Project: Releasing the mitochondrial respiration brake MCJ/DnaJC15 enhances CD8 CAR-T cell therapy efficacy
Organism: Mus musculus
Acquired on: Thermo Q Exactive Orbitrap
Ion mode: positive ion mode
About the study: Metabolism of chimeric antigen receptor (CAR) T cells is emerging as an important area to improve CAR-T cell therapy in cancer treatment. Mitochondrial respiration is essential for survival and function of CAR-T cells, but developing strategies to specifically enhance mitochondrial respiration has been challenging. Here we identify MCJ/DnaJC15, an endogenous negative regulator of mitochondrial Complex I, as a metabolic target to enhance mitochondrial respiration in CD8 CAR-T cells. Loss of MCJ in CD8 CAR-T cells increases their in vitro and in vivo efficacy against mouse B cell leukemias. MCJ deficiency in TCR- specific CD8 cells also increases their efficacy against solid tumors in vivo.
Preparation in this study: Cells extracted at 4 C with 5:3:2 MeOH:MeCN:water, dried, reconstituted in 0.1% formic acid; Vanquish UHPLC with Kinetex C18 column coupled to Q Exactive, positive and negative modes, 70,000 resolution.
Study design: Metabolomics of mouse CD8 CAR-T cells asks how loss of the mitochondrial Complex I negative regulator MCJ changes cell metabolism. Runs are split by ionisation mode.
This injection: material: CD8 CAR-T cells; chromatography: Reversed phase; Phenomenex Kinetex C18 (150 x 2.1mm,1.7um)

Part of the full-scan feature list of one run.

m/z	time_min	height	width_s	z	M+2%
530.870	3.06	1.3e5	3	2	-
354.337	3.06	7.8e4	4	1	-
436.400	3.06	4.0e4	3	-	-
110.522	3.06	7.0e4	3	-	-
391.342	3.06	5.7e4	4	-	-
413.324	3.07	9.6e4	4	1	-
597.752	3.07	3.6e4	4	3	-
506.379	3.07	7.5e5	4	2	-
508.857	3.07	1.8e5	3	2	-
520.395	3.08	4.5e4	4	2	-
347.316	3.08	4.1e4	3	-	-
583.410	3.08	4.0e4	2	-	-
626.484	3.09	4.0e4	3	1	-
83.061	3.09	5.9e5	1	-	-
113.071	3.09	5.2e5	1	-	-
99.055	3.09	4.7e5	1	-	-
124.087	3.09	3.7e5	1	-	-
486.844	3.09	2.4e5	4	2	-
111.092	3.09	1.1e5	1	-	-
110.522	3.09	8.6e4	3	-	-
101.071	3.09	8.6e4	1	-	-
113.108	3.09	8.6e4	1	-	-
95.061	3.09	6.5e4	1	-	-
108.068	3.09	5.0e4	2	-	-
498.382	3.09	4.0e4	3	2	-
74.060	3.09	4.0e4	2	-	-
484.366	3.10	8.6e5	3	2	-
568.401	3.10	4.2e4	3	3	-
87.064	3.10	1.8e5	6	-	-
86.953	3.11	3.7e5	8	-	-
89.619	3.11	1.4e5	24	-	-
641.196	3.11	4.4e4	15	-	-
462.353	3.11	7.5e5	4	2	-
906.673	3.11	1.1e5	3	1	16
610.577	3.11	6.3e4	53	-	-
539.050	3.11	4.0e4	4	3	-
83.061	3.11	5.7e5	1	-	-
113.108	3.11	1.3e5	1	-	-
153.114	3.11	9.8e4	2	-	-
464.831	3.12	2.9e5	4	2	-
738.609	3.12	6.2e4	7	-	-
862.647	3.12	1.9e5	4	1	16
228.196	3.12	4.9e4	4	-	-
74.096	3.13	1.2e6	2	-	-
99.056	3.13	3.5e5	1	-	-
442.818	3.13	1.9e5	3	2	-
87.064	3.14	1.6e5	4	-	-
522.437	3.14	8.7e4	3	1	-
440.340	3.14	7.1e4	3	2	-
755.532	3.14	3.6e4	3	2	-
818.621	3.14	3.0e5	4	1	13
733.519	3.14	4.2e4	4	-	-
99.055	3.16	5.4e5	1	-	-
124.087	3.16	4.4e5	1	-	-
83.061	3.16	3.9e5	1	-	-
111.092	3.16	1.3e5	1	-	-
734.020	3.16	3.9e4	4	-	-
774.594	3.16	4.4e5	4	1	-
823.576	3.16	4.9e4	4	-	-
110.020	3.17	8.6e5	4	-	-
86.953	3.17	3.2e5	4	-	-
640.195	3.17	7.7e4	16	-	-
711.506	3.17	6.6e4	3	2	-
736.527	3.17	3.6e4	3	-	-
732.575	3.18	5.7e4	4	1	-
730.568	3.18	6.0e5	4	-	-
83.061	3.18	5.0e5	1	-	-
124.087	3.18	3.9e5	1	-	-
111.092	3.18	1.8e5	1	-	-
101.071	3.18	1.0e5	1	-	-
400.379	3.18	6.0e4	9	-	-
113.071	3.19	4.3e5	1	-	-
99.056	3.19	4.2e5	1	-	-
113.108	3.19	1.0e5	1	-	-
735.524	3.19	7.1e4	4	-	-
689.492	3.19	6.9e4	3	1	-
731.572	3.20	2.5e5	4	-	-
686.542	3.20	8.2e5	4	1	9
87.064	3.20	1.6e5	3	-	-
691.497	3.20	9.9e4	4	-	-
689.994	3.20	5.5e4	3	2	-
76.283	3.20	4.1e4	4	-	-
667.479	3.20	6.5e4	4	2	-
645.968	3.21	5.1e4	3	2	-
692.500	3.21	4.0e4	4	-	-
642.516	3.22	9.4e5	4	1	8
647.471	3.22	1.3e5	3	1	-
71.391	3.22	5.0e4	4	-	-
74.096	3.23	9.7e5	2	-	-
85.076	3.23	7.0e5	2	-	-
83.061	3.23	5.1e5	2	-	-
128.118	3.23	3.0e5	2	-	-
126.103	3.23	1.8e5	2	-	-
140.082	3.23	1.4e5	2	-	-
123.079	3.23	1.4e5	2	-	-
112.087	3.23	1.4e5	2	-	-
101.071	3.23	1.0e5	1	-	-
645.466	3.23	7.4e4	4	-	-
101.035	3.23	6.5e4	2	-	-
70.065	3.23	4.9e4	2	-	-
96.068	3.23	4.8e4	2	-	-
138.103	3.23	4.5e4	2	-	-
98.071	3.23	3.7e4	2	-	-
74.096	3.23	1.2e6	5	-	-
86.953	3.23	2.9e5	2	-	-
623.453	3.24	7.9e4	4	1	-
598.489	3.24	8.9e5	4	1	7
99.055	3.24	5.1e5	2	-	-
124.087	3.24	3.9e5	2	-	-
87.092	3.24	3.1e5	2	-	-
111.092	3.24	1.6e5	1	-	-
113.108	3.24	1.1e5	1	-	-
99.092	3.24	8.1e4	2	-	-
101.108	3.24	5.0e4	2	-	-
66.499	3.24	4.5e4	4	-	-
136.087	3.24	4.5e4	2	-	-
110.020	3.24	9.7e5	2	-	-
113.071	3.24	4.3e5	2	-	-
603.445	3.24	1.1e5	4	1	-
601.440	3.24	8.3e4	4	-	-
95.061	3.24	7.8e4	2	-	-
179.093	3.25	9.1e4	1	-	-
161.082	3.25	5.9e4	2	-	-
166.097	3.25	3.9e4	1	-	-
554.463	3.26	8.8e5	4	1	6
87.064	3.26	1.4e5	2	-	-
623.955	3.26	5.8e4	4	-	-
560.422	3.26	3.9e4	4	-	-
601.942	3.26	5.1e4	4	2	-
86.953	3.27	2.8e5	1	-	-
628.195	3.27	4.5e4	3	1	-
85.076	3.28	7.2e5	2	-	-
83.061	3.28	5.2e5	1	-	-
99.056	3.28	5.1e5	1	-	-
124.087	3.28	3.8e5	1	1	-
87.092	3.28	2.3e5	1	-	-
97.076	3.28	1.3e5	3	-	-
111.092	3.28	1.2e5	3	-	-
559.418	3.28	1.2e5	4	-	-
140.082	3.28	1.1e5	3	-	-
579.427	3.28	9.0e4	4	1	-
101.035	3.28	5.0e4	2	-	-
136.087	3.28	5.0e4	2	-	-
114.103	3.28	5.2e4	2	-	-
110.020	3.29	1.1e6	2	-	-
510.437	3.29	6.8e5	4	1	5
515.392	3.29	1.7e5	4	1	-
538.468	3.29	4.6e4	4	1	-
579.928	3.29	5.8e4	3	-	-
471.366	3.29	1.9e5	4	-	-
123.079	3.29	8.2e4	2	-	-
557.413	3.29	7.9e4	4	2	-
95.061	3.29	5.8e4	3	-	-
472.369	3.31	4.8e4	4	-	-
466.410	3.32	4.6e5	4	1	5
422.384	3.32	3.0e5	4	1	-
86.953	3.32	2.9e5	5	-	-
87.064	3.32	1.5e5	5	-	-
427.339	3.32	1.3e5	4	1	-
444.405	3.32	6.6e4	10	1	-
450.415	3.32	5.0e4	4	1	-
494.442	3.32	4.9e4	4	-	-
74.096	3.32	1.2e6	4	-	-
535.400	3.32	7.8e4	4	2	-
405.358	3.32	5.1e4	3	1	-
513.387	3.33	8.1e4	4	2	-
369.384	3.33	6.4e4	18	-	-
83.061	3.34	4.0e5	2	-	-
101.071	3.34	5.2e4	2	-	-
406.389	3.34	4.4e4	4	1	-
110.020	3.35	1.0e6	2	-	-
378.358	3.35	1.2e5	4	1	-
99.055	3.35	5.2e5	2	-	-
124.087	3.35	3.9e5	2	-	-
111.092	3.35	1.5e5	2	-	-
163.098	3.35	1.4e5	2	-	-
74.096	3.36	1.1e6	1	-	-
491.374	3.36	6.9e4	4	2	-
383.313	3.36	6.0e4	4	1	-
74.096	3.38	1.1e6	1	-	-
87.064	3.38	1.4e5	6	-	-
85.076	3.38	6.9e5	2	-	-
101.071	3.38	9.2e4	2	-	-
125.107	3.38	5.0e4	4	-	-
469.361	3.39	4.9e4	4	2	-
110.071	3.39	1.2e5	5	-	-
122.071	3.39	8.5e4	5	-	-
74.096	3.40	1.1e6	3	-	-
101.035	3.41	6.4e4	3	-	-
136.087	3.41	6.2e4	5	-	-
160.074	3.41	4.2e4	4	-	-
98.071	3.41	4.1e4	5	-	-
96.068	3.41	3.9e4	5	-	-
85.076	3.42	6.8e5	3	1	-
99.055	3.42	4.9e5	3	-	-
83.061	3.42	4.3e5	3	-	-
113.071	3.42	3.9e5	4	1	-
124.087	3.42	3.9e5	3	-	-
140.082	3.42	1.2e5	5	-	-
101.071	3.42	9.2e4	4	-	-
